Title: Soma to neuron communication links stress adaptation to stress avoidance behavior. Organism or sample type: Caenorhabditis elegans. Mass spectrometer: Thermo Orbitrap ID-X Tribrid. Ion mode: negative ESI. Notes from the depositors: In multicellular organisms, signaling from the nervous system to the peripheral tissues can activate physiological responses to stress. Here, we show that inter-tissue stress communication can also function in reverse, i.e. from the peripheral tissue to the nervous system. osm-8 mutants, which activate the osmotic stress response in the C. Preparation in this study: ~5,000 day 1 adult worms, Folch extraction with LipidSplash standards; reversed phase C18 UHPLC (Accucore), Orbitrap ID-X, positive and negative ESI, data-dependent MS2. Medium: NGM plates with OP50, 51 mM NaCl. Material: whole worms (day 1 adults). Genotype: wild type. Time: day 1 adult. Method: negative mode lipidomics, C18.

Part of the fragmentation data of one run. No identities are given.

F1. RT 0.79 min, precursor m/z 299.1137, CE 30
59.0138[142]; 150.9885[60]; 217.0031[96]; 266.9637[57]; 281.0154[47]; 282.9950[999]; 283.9962[96]; 299.1152[26]

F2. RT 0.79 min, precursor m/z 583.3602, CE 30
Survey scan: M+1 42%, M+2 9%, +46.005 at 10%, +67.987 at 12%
88.8727[46]; 91.9779[46]; 99.0085[999]; 141.0173[62]; 350.0049[47]; 364.2696[44]; 380.4689[47]; 551.2404[52]

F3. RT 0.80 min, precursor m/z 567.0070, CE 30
141.0171[999]; 176.8435[730]; 191.9410[679]

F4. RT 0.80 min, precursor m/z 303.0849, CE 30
59.0138[932]; 142.9688[102]; 225.0076[567]; 237.2390[103]; 284.9736[999]

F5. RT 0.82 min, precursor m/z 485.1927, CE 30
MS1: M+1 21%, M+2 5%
59.0139[324]; 97.9193[160]; 164.0717[999]; 165.0755[662]; 353.7482[169]; 432.7642[175]

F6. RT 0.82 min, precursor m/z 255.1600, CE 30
63.9673[258]; 255.1599[999]

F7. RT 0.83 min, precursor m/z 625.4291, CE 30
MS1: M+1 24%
130.0879[146]; 160.8467[51]; 161.1756[54]; 625.4297[999]

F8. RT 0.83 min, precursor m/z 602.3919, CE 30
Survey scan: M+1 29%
64.0885[77]; 89.0893[76]; 130.0878[107]; 242.1893[104]; 385.0865[88]; 602.3934[999]

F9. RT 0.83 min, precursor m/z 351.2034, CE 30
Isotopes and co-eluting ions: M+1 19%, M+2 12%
71.1026[795]; 98.1724[903]; 105.3784[817]; 127.9016[968]; 297.4278[835]; 299.0276[999]

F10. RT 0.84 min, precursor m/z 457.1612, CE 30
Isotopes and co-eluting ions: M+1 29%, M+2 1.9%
59.0138[190]; 92.0504[30]; 136.0404[999]

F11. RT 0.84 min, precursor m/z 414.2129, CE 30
59.0139[408]; 99.0085[999]; 102.0613[129]; 109.9656[133]

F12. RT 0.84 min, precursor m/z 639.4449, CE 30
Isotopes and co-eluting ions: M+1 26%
130.0869[64]; 182.0273[52]; 299.2105[62]; 608.3939[86]; 639.4449[999]

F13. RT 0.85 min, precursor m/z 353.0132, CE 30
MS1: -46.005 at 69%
55.0605[436]; 59.0141[999]; 118.1185[430]; 299.0264[985]

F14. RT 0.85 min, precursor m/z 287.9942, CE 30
59.0138[999]; 112.0486[72]

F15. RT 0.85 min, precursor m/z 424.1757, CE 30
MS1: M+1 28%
57.6583[39]; 61.9883[999]; 85.0819[41]; 113.2742[40]

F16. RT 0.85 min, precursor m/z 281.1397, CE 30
55.0581[456]; 59.0139[999]; 155.8426[506]; 178.2059[496]

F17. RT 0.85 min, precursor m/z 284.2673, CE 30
59.0138[999]; 60.0177[97]; 78.9169[91]; 109.8888[92]; 284.2681[836]

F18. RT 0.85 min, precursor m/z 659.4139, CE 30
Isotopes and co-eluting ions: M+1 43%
135.9880[53]; 284.9744[80]; 384.4545[52]; 659.4143[999]

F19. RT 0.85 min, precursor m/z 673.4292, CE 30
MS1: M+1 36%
130.0873[87]; 295.2103[47]; 299.2090[79]; 394.7533[49]; 673.4290[999]

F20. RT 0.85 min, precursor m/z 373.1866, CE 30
54.0219[22]; 59.0138[120]; 87.0090[38]; 95.8978[21]; 97.0659[29]; 150.9892[28]; 225.0078[289]; 342.3347[29]; 343.2573[21]; 355.0363[28]; 356.9570[40]; 357.0139[999]; 358.0121[124]; 358.9960[40]

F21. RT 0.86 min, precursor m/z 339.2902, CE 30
51.1852[137]; 59.0138[724]; 63.9164[130]; 68.6518[147]; 339.2932[999]

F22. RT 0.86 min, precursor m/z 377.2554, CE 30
59.0140[129]; 257.1966[56]; 284.9739[753]; 358.9930[999]; 359.9963[196]; 377.2554[365]

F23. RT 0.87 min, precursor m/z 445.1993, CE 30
59.0138[999]; 152.0136[137]; 232.9512[168]; 241.1469[150]; 299.2770[149]; 353.0330[204]; 355.1696[189]; 427.0558[290]

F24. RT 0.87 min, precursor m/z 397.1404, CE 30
59.0137[634]; 78.8993[223]; 136.0404[773]; 183.8335[234]; 207.1991[247]; 277.1216[999]; 372.9501[278]

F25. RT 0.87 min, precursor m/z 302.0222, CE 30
59.0139[478]; 74.0874[97]; 116.8910[91]; 213.9429[96]; 283.9958[115]; 284.9762[374]; 285.9931[578]; 302.0251[999]

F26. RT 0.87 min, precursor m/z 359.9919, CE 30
59.0138[863]; 61.9884[374]; 101.0224[128]; 198.9641[153]; 200.0795[134]; 300.0246[221]; 343.9647[198]; 359.9927[999]

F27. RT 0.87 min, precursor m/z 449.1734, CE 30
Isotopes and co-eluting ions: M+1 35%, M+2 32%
59.0137[442]; 87.0088[999]; 93.0629[384]; 131.0714[505]; 244.9567[405]; 403.7363[379]

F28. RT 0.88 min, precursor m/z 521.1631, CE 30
97.0661[230]; 100.9333[999]; 158.9758[470]

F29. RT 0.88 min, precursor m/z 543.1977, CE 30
87.0090[508]; 127.0407[507]; 145.0512[908]; 190.0521[999]; 202.1472[382]; 382.0495[391]; 452.2834[433]

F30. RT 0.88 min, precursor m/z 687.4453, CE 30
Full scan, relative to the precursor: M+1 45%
84.0394[90]; 130.0875[92]; 258.1327[108]; 313.2260[209]; 385.2598[108]; 687.4450[999]
